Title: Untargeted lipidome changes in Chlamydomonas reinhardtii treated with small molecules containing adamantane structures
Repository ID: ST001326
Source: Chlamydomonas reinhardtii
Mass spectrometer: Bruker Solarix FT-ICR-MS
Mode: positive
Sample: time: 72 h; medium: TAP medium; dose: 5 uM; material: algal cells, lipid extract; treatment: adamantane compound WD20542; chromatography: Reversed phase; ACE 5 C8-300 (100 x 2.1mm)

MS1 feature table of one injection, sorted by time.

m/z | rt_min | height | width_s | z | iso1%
741.577 | 34.43 | 1.9e6 | 24 | - | -
822.616 | 34.52 | 1.8e6 | 29 | - | -
645.472 | 34.53 | 2.2e6 | 13 | - | -
1924.058 | 34.54 | 3.0e6 | 11 | - | -
760.569 | 34.54 | 1.9e6 | 5 | - | -
765.603 | 34.62 | 8.4e6 | 14 | - | -
796.630 | 34.63 | 6.3e6 | 47 | - | -
645.595 | 34.66 | 2.3e6 | 3 | - | -
1928.181 | 34.72 | 4.2e6 | 33 | - | -
736.568 | 34.75 | 2.4e6 | 133 | - | -
1940.706 | 34.77 | 4.6e6 | 39 | - | -
1944.917 | 34.77 | 2.9e6 | 39 | - | -
713.549 | 34.79 | 2.6e6 | 53 | - | -
766.606 | 34.80 | 2.5e6 | 23 | - | -
736.552 | 34.80 | 2.5e6 | 19 | - | -
712.545 | 34.83 | 5.7e6 | 103 | - | -
1928.145 | 34.84 | 4.2e6 | 9 | - | -
796.597 | 34.87 | 2.9e6 | 5 | 1 | 69
765.602 | 34.93 | 6.9e6 | 17 | - | -
712.570 | 34.94 | 5.7e6 | 58 | - | -
797.631 | 34.94 | 2.6e6 | 43 | 1 | 32
1924.035 | 34.96 | 2.9e6 | 23 | - | -
712.495 | 34.97 | 2.7e6 | 144 | - | -
766.591 | 34.97 | 2.2e6 | 11 | - | -
645.114 | 34.97 | 1.8e6 | 8 | - | -
713.573 | 34.99 | 3.0e6 | 98 | - | -
1936.510 | 35.00 | 5.7e6 | 39 | - | -
1936.471 | 35.02 | 5.5e6 | 5 | - | -
1928.148 | 35.03 | 4.2e6 | 6 | - | -
663.396 | 35.05 | 1.8e6 | 140 | - | -
1940.665 | 35.07 | 4.6e6 | 5 | - | -
1944.877 | 35.07 | 3.0e6 | 5 | - | -
796.592 | 35.12 | 2.9e6 | 65 | - | -
766.605 | 35.12 | 2.2e6 | 30 | - | -
1936.532 | 35.13 | 5.5e6 | 11 | - | -
645.624 | 35.13 | 2.5e6 | 7 | - | -
713.548 | 35.13 | 2.5e6 | 63 | - | -
645.167 | 35.14 | 1.9e6 | 5 | - | -
1940.726 | 35.16 | 4.5e6 | 11 | - | -
796.582 | 35.16 | 2.2e6 | 7 | - | -
712.596 | 35.16 | 1.9e6 | 6 | - | -
1932.359 | 35.17 | 4.9e6 | 8 | - | -
1944.939 | 35.17 | 2.8e6 | 11 | - | -
765.601 | 35.19 | 5.8e6 | 23 | - | -
645.498 | 35.20 | 2.5e6 | 3 | - | -
645.562 | 35.23 | 2.7e6 | 5 | - | -
645.097 | 35.23 | 2.1e6 | 7 | - | -
736.549 | 35.26 | 2.3e6 | 5 | 1 | 55
645.524 | 35.27 | 2.7e6 | 7 | - | -
645.039 | 35.28 | 2.3e6 | 3 | - | -
1932.328 | 35.31 | 4.9e6 | 7 | - | -
1936.503 | 35.36 | 5.5e6 | 7 | - | -
1928.170 | 35.36 | 4.2e6 | 7 | - | -
1940.698 | 35.40 | 4.5e6 | 7 | - | -
796.631 | 35.40 | 3.8e6 | 51 | - | -
1936.526 | 35.42 | 5.4e6 | 5 | - | -
1932.350 | 35.42 | 5.1e6 | 5 | - | -
1940.721 | 35.42 | 4.6e6 | 5 | - | -
646.079 | 35.44 | 2.0e6 | 5 | - | -
645.635 | 35.48 | 2.0e6 | 7 | - | -
645.564 | 35.52 | 2.8e6 | 3 | - | -
646.028 | 35.52 | 2.1e6 | 11 | - | -
1936.509 | 35.55 | 5.4e6 | 12 | - | -
804.627 | 35.56 | 2.5e6 | 7 | - | -
1940.695 | 35.60 | 4.5e6 | 9 | - | -
645.653 | 35.61 | 2.3e6 | 5 | - | -
1928.172 | 35.62 | 4.2e6 | 11 | - | -
1944.912 | 35.63 | 2.9e6 | 11 | - | -
645.697 | 35.66 | 2.4e6 | 7 | - | -
765.599 | 35.68 | 4.7e6 | 39 | - | -
646.111 | 35.69 | 2.0e6 | 3 | - | -
1940.725 | 35.71 | 4.5e6 | 7 | - | -
1924.056 | 35.73 | 2.8e6 | 8 | - | -
1932.341 | 35.78 | 5.0e6 | 20 | - | -
712.545 | 35.86 | 3.7e6 | 19 | - | -
645.682 | 35.86 | 2.7e6 | 4 | - | -
764.622 | 35.88 | 3.5e6 | 6 | - | -
713.570 | 35.88 | 1.8e6 | 20 | - | -
1924.048 | 35.89 | 2.9e6 | 45 | - | -
1944.932 | 35.89 | 2.8e6 | 17 | - | -
646.210 | 35.91 | 2.2e6 | 5 | - | -
1924.018 | 35.92 | 2.9e6 | 5 | - | -
645.727 | 35.92 | 2.7e6 | 7 | - | -
646.195 | 35.92 | 2.0e6 | 7 | - | -
1932.346 | 35.93 | 5.0e6 | 7 | - | -
738.608 | 36.09 | 7.4e6 | 53 | - | -
804.587 | 36.12 | 2.0e6 | 72 | - | -
712.568 | 36.14 | 3.0e6 | 7 | - | -
1936.520 | 36.19 | 5.5e6 | 45 | - | -
712.545 | 36.20 | 3.1e6 | 35 | - | -
804.620 | 36.22 | 2.5e6 | 104 | - | -
712.568 | 36.32 | 2.9e6 | 24 | - | -
646.366 | 36.32 | 2.0e6 | 3 | - | -
645.943 | 36.45 | 1.9e6 | 3 | - | -
1940.711 | 36.47 | 4.7e6 | 36 | - | -
646.444 | 36.57 | 2.6e6 | 5 | - | -
1936.553 | 36.60 | 5.6e6 | 11 | - | -
1932.377 | 36.63 | 5.0e6 | 11 | - | -
740.588 | 36.63 | 1.8e6 | 25 | - | -
663.418 | 36.64 | 1.8e6 | 59 | - | -
646.645 | 36.66 | 1.9e6 | 6 | - | -
739.611 | 36.67 | 2.4e6 | 9 | - | -
1924.079 | 36.73 | 3.0e6 | 11 | - | -
1936.562 | 36.76 | 5.6e6 | 21 | - | -
712.567 | 36.76 | 2.1e6 | 21 | - | -
646.529 | 36.79 | 2.3e6 | 6 | - | -
646.063 | 36.79 | 1.8e6 | 4 | - | -
1940.758 | 36.80 | 4.6e6 | 11 | - | -
1924.087 | 36.80 | 2.9e6 | 21 | - | -
646.921 | 36.85 | 1.9e6 | 8 | - | -
804.586 | 36.85 | 1.8e6 | 44 | - | -
1928.228 | 36.88 | 4.1e6 | 21 | - | -
739.611 | 36.88 | 2.2e6 | 49 | - | -
1944.965 | 36.89 | 3.0e6 | 23 | - | -
1932.385 | 36.91 | 5.1e6 | 21 | - | -
736.553 | 36.95 | 2.0e6 | 19 | - | -
646.544 | 36.99 | 2.4e6 | 2 | - | -
1944.964 | 37.04 | 3.0e6 | 8 | - | -
1940.706 | 37.11 | 4.7e6 | 4 | - | -
1944.919 | 37.12 | 3.0e6 | 4 | - | -
646.486 | 37.12 | 2.5e6 | 4 | - | -
646.460 | 37.20 | 2.1e6 | 5 | - | -
764.594 | 37.22 | 2.5e6 | 49 | - | -
646.482 | 37.24 | 2.8e6 | 6 | - | -
765.520 | 37.24 | 2.1e6 | 5 | - | -
1944.950 | 37.29 | 2.9e6 | 15 | - | -
1932.368 | 37.34 | 5.0e6 | 15 | - | -
1924.071 | 37.36 | 2.9e6 | 15 | - | -
1940.738 | 37.37 | 4.6e6 | 15 | - | -
1924.110 | 37.46 | 2.9e6 | 5 | - | -
1936.582 | 37.47 | 5.6e6 | 5 | - | -
1932.406 | 37.47 | 4.9e6 | 5 | - | -
739.549 | 37.50 | 2.0e6 | 4 | - | -
1944.988 | 37.51 | 2.9e6 | 5 | - | -
1928.249 | 37.52 | 4.3e6 | 5 | - | -
1924.078 | 37.58 | 2.9e6 | 7 | - | -
1932.378 | 37.63 | 5.0e6 | 7 | - | -
1945.001 | 37.70 | 2.9e6 | 28 | - | -
1940.789 | 37.71 | 4.5e6 | 28 | - | -
646.530 | 37.76 | 2.1e6 | 5 | - | -
646.954 | 37.77 | 1.8e6 | 3 | - | -
1932.418 | 37.80 | 5.0e6 | 28 | - | -
765.533 | 37.80 | 1.8e6 | 7 | - | -
739.572 | 37.81 | 1.8e6 | 5 | - | -
738.545 | 37.95 | 2.9e6 | 37 | 1 | 61
1928.261 | 37.97 | 4.2e6 | 28 | - | -
765.511 | 38.01 | 2.0e6 | 5 | - | -
1936.594 | 38.02 | 5.7e6 | 28 | - | -
1945.048 | 38.11 | 2.9e6 | 8 | - | -
646.603 | 38.11 | 2.2e6 | 7 | - | -
1940.834 | 38.16 | 4.6e6 | 17 | - | -
1932.469 | 38.26 | 5.1e6 | 11 | - | -
1928.311 | 38.31 | 4.2e6 | 11 | - | -
738.570 | 38.32 | 3.2e6 | 4 | - | -
1924.134 | 38.38 | 2.9e6 | 17 | - | -
1932.410 | 38.42 | 5.0e6 | 4 | - | -
1940.801 | 38.43 | 4.7e6 | 17 | - | -
1936.586 | 38.44 | 5.7e6 | 4 | - | -
1940.781 | 38.44 | 4.7e6 | 4 | - | -
738.580 | 38.44 | 2.9e6 | 53 | - | -
1932.432 | 38.56 | 5.0e6 | 17 | - | -
645.775 | 38.57 | 2.2e6 | 5 | - | -
646.708 | 38.57 | 2.1e6 | 3 | - | -
1945.023 | 38.58 | 2.9e6 | 23 | - | -
738.545 | 38.59 | 2.1e6 | 8 | - | -
646.682 | 38.60 | 2.1e6 | 5 | - | -
1945.046 | 38.67 | 2.9e6 | 14 | - | -
1932.462 | 38.69 | 5.1e6 | 15 | - | -
1924.168 | 38.81 | 3.0e6 | 14 | - | -
646.261 | 38.81 | 2.5e6 | 5 | - | -
645.796 | 38.81 | 2.0e6 | 5 | - | -
1936.641 | 38.82 | 5.6e6 | 14 | - | -
1940.832 | 38.83 | 4.6e6 | 15 | - | -
1928.306 | 38.83 | 4.4e6 | 15 | - | -
1940.805 | 38.93 | 4.4e6 | 4 | - | -
1945.013 | 38.93 | 3.0e6 | 9 | - | -
1924.137 | 38.94 | 2.9e6 | 8 | - | -
738.569 | 38.98 | 2.4e6 | 7 | - | -
646.346 | 38.99 | 2.2e6 | 7 | - | -
646.320 | 39.00 | 2.5e6 | 3 | - | -
646.763 | 39.03 | 1.8e6 | 5 | - | -
1936.635 | 39.08 | 5.7e6 | 7 | - | -
1932.460 | 39.09 | 5.1e6 | 7 | - | -
646.295 | 39.10 | 3.0e6 | 9 | 2 | 48
1940.836 | 39.13 | 4.6e6 | 7 | - | -
646.282 | 39.13 | 1.9e6 | 7 | - | -
1945.080 | 39.18 | 2.8e6 | 6 | - | -
1940.868 | 39.21 | 4.6e6 | 8 | - | -
1928.345 | 39.21 | 4.2e6 | 8 | - | -
1932.498 | 39.22 | 5.1e6 | 9 | - | -
1924.207 | 39.22 | 2.9e6 | 8 | - | -
646.236 | 39.22 | 2.1e6 | 12 | - | -
1940.847 | 39.33 | 4.7e6 | 28 | - | -
1928.323 | 39.43 | 4.3e6 | 29 | - | -
663.419 | 39.46 | 1.8e6 | 56 | - | -
1932.479 | 39.54 | 5.1e6 | 25 | - | -
1924.185 | 39.54 | 2.9e6 | 28 | - | -
1936.654 | 39.56 | 5.6e6 | 28 | - | -
738.581 | 39.57 | 1.9e6 | 61 | - | -
645.860 | 39.74 | 2.0e6 | 3 | - | -
646.252 | 39.79 | 2.5e6 | 5 | - | -
646.225 | 39.82 | 2.5e6 | 7 | - | -
1924.181 | 39.91 | 3.0e6 | 12 | - | -
1945.042 | 39.91 | 2.9e6 | 7 | - | -
646.342 | 39.91 | 1.9e6 | 3 | - | -
1932.462 | 39.94 | 5.1e6 | 7 | - | -
1936.673 | 39.99 | 5.5e6 | 15 | - | -
1932.497 | 39.99 | 5.1e6 | 14 | - | -
1928.340 | 40.03 | 4.2e6 | 15 | - | -
1932.462 | 40.08 | 5.1e6 | 14 | - | -
1928.306 | 40.11 | 4.2e6 | 14 | - | -
1945.045 | 40.22 | 3.0e6 | 14 | - | -
1924.178 | 40.24 | 2.8e6 | 4 | - | -
1945.028 | 40.25 | 2.9e6 | 15 | - | -
1936.624 | 40.36 | 5.8e6 | 13 | - | -
646.157 | 40.38 | 1.8e6 | 8 | - | -
645.687 | 40.40 | 1.9e6 | 8 | - | -
646.185 | 40.41 | 2.8e6 | 5 | - | -
1924.151 | 40.43 | 2.9e6 | 13 | - | -
1928.265 | 40.45 | 4.1e6 | 3 | - | -
646.068 | 40.55 | 2.9e6 | 5 | - | -
646.129 | 40.58 | 2.9e6 | 5 | - | -
645.664 | 40.58 | 2.1e6 | 5 | - | -
646.595 | 40.58 | 2.0e6 | 5 | - | -
646.092 | 40.63 | 2.8e6 | 4 | - | -
646.200 | 40.64 | 2.6e6 | 6 | - | -
1944.983 | 40.65 | 2.9e6 | 20 | - | -
1928.245 | 40.77 | 4.2e6 | 19 | - | -
1940.773 | 40.81 | 4.5e6 | 24 | - | -
1924.099 | 40.81 | 2.9e6 | 13 | - | -
1936.575 | 40.84 | 5.6e6 | 27 | - | -
1932.404 | 40.84 | 5.0e6 | 24 | - | -
645.887 | 40.84 | 2.0e6 | 4 | - | -
646.820 | 40.84 | 2.0e6 | 4 | - | -
646.355 | 40.88 | 2.1e6 | 7 | - | -
1928.231 | 40.99 | 4.2e6 | 17 | - | -
1936.568 | 41.01 | 5.7e6 | 13 | - | -
1940.762 | 41.03 | 4.6e6 | 13 | - | -
1924.097 | 41.05 | 3.0e6 | 13 | - | -
646.398 | 41.05 | 2.7e6 | 3 | - | -
1944.967 | 41.06 | 2.9e6 | 18 | - | -
1932.388 | 41.09 | 5.1e6 | 18 | - | -
645.946 | 41.14 | 2.1e6 | 5 | - | -
1936.545 | 41.30 | 5.6e6 | 12 | - | -
1928.240 | 41.35 | 4.2e6 | 13 | - | -
1936.568 | 41.37 | 5.6e6 | 13 | - | -
1932.395 | 41.37 | 5.1e6 | 13 | - | -
1940.762 | 41.44 | 4.7e6 | 13 | - | -
1924.099 | 41.44 | 2.9e6 | 13 | - | -
646.371 | 41.48 | 1.9e6 | 4 | 2 | 76
1924.059 | 41.54 | 3.0e6 | 10 | - | -
646.418 | 41.80 | 1.8e6 | 13 | - | -
1924.080 | 41.81 | 3.0e6 | 32 | - | -
646.360 | 41.84 | 2.5e6 | 3 | - | -
646.372 | 41.91 | 2.6e6 | 5 | - | -
646.839 | 41.91 | 1.9e6 | 4 | - | -
1928.216 | 41.96 | 4.3e6 | 44 | - | -
646.379 | 42.07 | 2.6e6 | 5 | - | -
645.913 | 42.07 | 2.0e6 | 5 | - | -
645.883 | 42.10 | 2.1e6 | 5 | - | -
646.787 | 42.12 | 1.9e6 | 3 | - | -
1936.548 | 42.16 | 5.7e6 | 30 | - | -
1940.741 | 42.16 | 4.6e6 | 37 | - | -
1944.953 | 42.16 | 2.9e6 | 44 | - | -
1932.374 | 42.17 | 5.1e6 | 37 | - | -
646.925 | 42.20 | 2.3e6 | 6 | - | -
646.458 | 42.22 | 2.8e6 | 5 | - | -
646.506 | 42.30 | 2.3e6 | 5 | - | -
646.970 | 42.30 | 1.8e6 | 5 | - | -
1944.997 | 42.33 | 2.7e6 | 4 | - | -
1936.552 | 42.36 | 5.6e6 | 30 | - | -
1940.761 | 42.36 | 4.7e6 | 9 | - | -
1928.229 | 42.36 | 4.2e6 | 9 | - | -
646.419 | 42.43 | 2.5e6 | 6 | - | -
646.866 | 42.44 | 1.9e6 | 4 | - | -
646.402 | 42.45 | 2.5e6 | 4 | - | -
645.936 | 42.45 | 2.0e6 | 3 | 2 | 104
645.919 | 42.47 | 1.8e6 | 3 | - | -
1940.741 | 42.49 | 4.6e6 | 19 | - | -
1924.071 | 42.50 | 2.9e6 | 12 | - | -
646.763 | 42.53 | 2.1e6 | 7 | - | -
645.831 | 42.53 | 2.1e6 | 9 | - | -
1932.377 | 42.56 | 5.0e6 | 29 | - | -
646.395 | 42.65 | 2.6e6 | 3 | - | -
1944.961 | 42.66 | 3.0e6 | 29 | - | -
1924.084 | 42.73 | 3.0e6 | 11 | - | -
646.169 | 42.73 | 2.1e6 | 3 | - | -
1936.523 | 42.77 | 5.7e6 | 7 | - | -
1932.344 | 42.77 | 5.0e6 | 7 | - | -
1928.189 | 42.80 | 4.2e6 | 7 | - | -
1924.049 | 42.82 | 2.9e6 | 7 | - | -
645.960 | 42.85 | 2.4e6 | 4 | - | -
645.495 | 42.85 | 1.9e6 | 3 | - | -
646.427 | 42.85 | 1.8e6 | 3 | - | -
1928.232 | 42.87 | 4.1e6 | 7 | - | -
1940.763 | 42.89 | 4.6e6 | 7 | - | -
1936.542 | 42.92 | 5.8e6 | 27 | - | -
1924.056 | 42.92 | 3.0e6 | 9 | - | -
646.097 | 43.10 | 2.8e6 | 5 | - | -
646.560 | 43.10 | 2.2e6 | 2 | - | -
645.629 | 43.10 | 2.2e6 | 3 | - | -
1924.056 | 43.15 | 3.1e6 | 3 | - | -
646.589 | 43.15 | 2.2e6 | 5 | - | -
645.656 | 43.15 | 2.1e6 | 6 | - | -
1928.212 | 43.16 | 4.4e6 | 15 | - | -
646.120 | 43.16 | 2.7e6 | 5 | - | -
1940.746 | 43.20 | 4.5e6 | 16 | - | -
1944.943 | 43.27 | 2.9e6 | 10 | - | -
646.053 | 43.27 | 2.6e6 | 5 | - | -
1924.060 | 43.28 | 2.8e6 | 6 | - | -
1944.962 | 43.32 | 2.8e6 | 3 | - | -
1932.378 | 43.35 | 5.0e6 | 3 | - | -
1936.583 | 43.40 | 5.6e6 | 49 | - | -
1924.101 | 43.48 | 3.0e6 | 21 | - | -
1940.774 | 43.59 | 4.6e6 | 21 | - | -
1928.246 | 43.59 | 4.2e6 | 27 | - | -
645.566 | 43.66 | 2.6e6 | 4 | - | -
645.101 | 43.66 | 1.9e6 | 4 | - | -
645.459 | 43.77 | 2.5e6 | 7 | - | -
645.920 | 43.77 | 1.9e6 | 5 | - | -
644.995 | 43.77 | 1.8e6 | 4 | - | -
645.488 | 43.79 | 2.1e6 | 4 | 2 | 48
646.017 | 43.81 | 2.4e6 | 5 | - | -
1924.063 | 43.82 | 2.7e6 | 5 | - | -
1924.106 | 43.87 | 3.0e6 | 23 | - | -
645.593 | 43.91 | 2.7e6 | 3 | - | -
646.059 | 43.91 | 2.3e6 | 3 | - | -
645.470 | 43.97 | 2.7e6 | 6 | - | -
645.005 | 43.97 | 2.0e6 | 6 | - | -
645.549 | 44.06 | 3.0e6 | 5 | - | -
1932.408 | 44.08 | 4.9e6 | 19 | - | -
1936.584 | 44.11 | 5.5e6 | 35 | - | -
1940.781 | 44.12 | 4.5e6 | 19 | - | -
645.960 | 44.16 | 2.0e6 | 5 | - | -
1940.772 | 44.17 | 4.6e6 | 29 | - | -
1944.991 | 44.20 | 2.9e6 | 34 | - | -
1928.248 | 44.24 | 4.2e6 | 47 | - | -
645.560 | 44.25 | 2.7e6 | 3 | - | -
645.095 | 44.25 | 2.0e6 | 3 | - | -
646.026 | 44.25 | 2.0e6 | 3 | - | -
1932.389 | 44.28 | 5.0e6 | 16 | - | -
645.527 | 44.34 | 2.8e6 | 7 | - | -
645.555 | 44.39 | 2.8e6 | 4 | - | -
645.511 | 44.41 | 2.7e6 | 7 | - | -
1932.417 | 44.49 | 5.0e6 | 19 | - | -
1944.983 | 44.51 | 2.9e6 | 7 | - | -
1940.812 | 44.59 | 4.6e6 | 5 | - | -
1924.111 | 44.61 | 2.9e6 | 27 | - | -
1945.023 | 44.62 | 3.0e6 | 5 | - | -
1924.109 | 44.65 | 2.9e6 | 5 | - | -
646.800 | 44.73 | 1.9e6 | 5 | - | -
1928.242 | 44.84 | 4.3e6 | 21 | - | -
646.377 | 44.89 | 1.9e6 | 9 | - | -
1940.771 | 45.00 | 4.6e6 | 25 | - | -
1945.004 | 45.01 | 2.8e6 | 6 | - | -
1924.123 | 45.02 | 2.8e6 | 6 | - | -
1944.982 | 45.08 | 2.9e6 | 7 | - | -
1936.576 | 45.11 | 5.6e6 | 7 | - | -
1924.103 | 45.11 | 2.8e6 | 7 | - | -
646.401 | 45.12 | 2.4e6 | 7 | - | -
646.867 | 45.12 | 1.9e6 | 6 | - | -
645.934 | 45.12 | 1.8e6 | 5 | - | -
1932.428 | 45.20 | 5.1e6 | 13 | - | -
1932.388 | 45.30 | 5.3e6 | 7 | - | -
1924.090 | 45.30 | 2.9e6 | 7 | - | -
1945.009 | 45.31 | 3.0e6 | 13 | - | -
1924.130 | 45.32 | 2.9e6 | 13 | - | -
646.331 | 45.32 | 2.4e6 | 6 | - | -
645.873 | 45.32 | 1.8e6 | 7 | - | -
1928.269 | 45.35 | 4.4e6 | 13 | - | -
646.805 | 45.35 | 1.9e6 | 5 | - | -
1928.308 | 45.43 | 4.4e6 | 21 | - | -
1936.646 | 45.50 | 5.5e6 | 9 | - | -
1940.841 | 45.50 | 4.5e6 | 9 | - | -
1924.173 | 45.52 | 2.9e6 | 9 | - | -
646.603 | 45.52 | 2.9e6 | 9 | - | -
647.067 | 45.52 | 2.1e6 | 5 | - | -
646.135 | 45.52 | 2.0e6 | 7 | - | -
646.552 | 45.73 | 2.3e6 | 5 | - | -
646.931 | 45.77 | 2.1e6 | 7 | - | -
1928.316 | 45.80 | 4.2e6 | 5 | - | -
1940.844 | 45.84 | 4.5e6 | 5 | - | -
1945.056 | 45.84 | 2.8e6 | 5 | - | -
646.013 | 45.87 | 2.2e6 | 4 | - | -
646.663 | 45.97 | 2.5e6 | 3 | - | -
1924.205 | 46.04 | 3.0e6 | 11 | - | -
1928.346 | 46.06 | 4.2e6 | 11 | - | -
1936.677 | 46.08 | 5.7e6 | 11 | - | -
1945.086 | 46.08 | 2.9e6 | 11 | - | -
646.655 | 46.11 | 2.7e6 | 4 | - | -
1932.503 | 46.13 | 5.3e6 | 11 | - | -
1940.873 | 46.15 | 4.5e6 | 11 | - | -
646.496 | 46.21 | 1.9e6 | 6 | - | -
1932.471 | 46.23 | 5.0e6 | 5 | - | -
1940.841 | 46.23 | 4.4e6 | 5 | - | -
1936.646 | 46.25 | 5.7e6 | 5 | - | -
1924.147 | 46.29 | 3.3e6 | 7 | - | -
1940.816 | 46.33 | 4.9e6 | 7 | - | -
1928.294 | 46.33 | 4.5e6 | 11 | - | -
646.472 | 46.39 | 2.4e6 | 6 | - | -
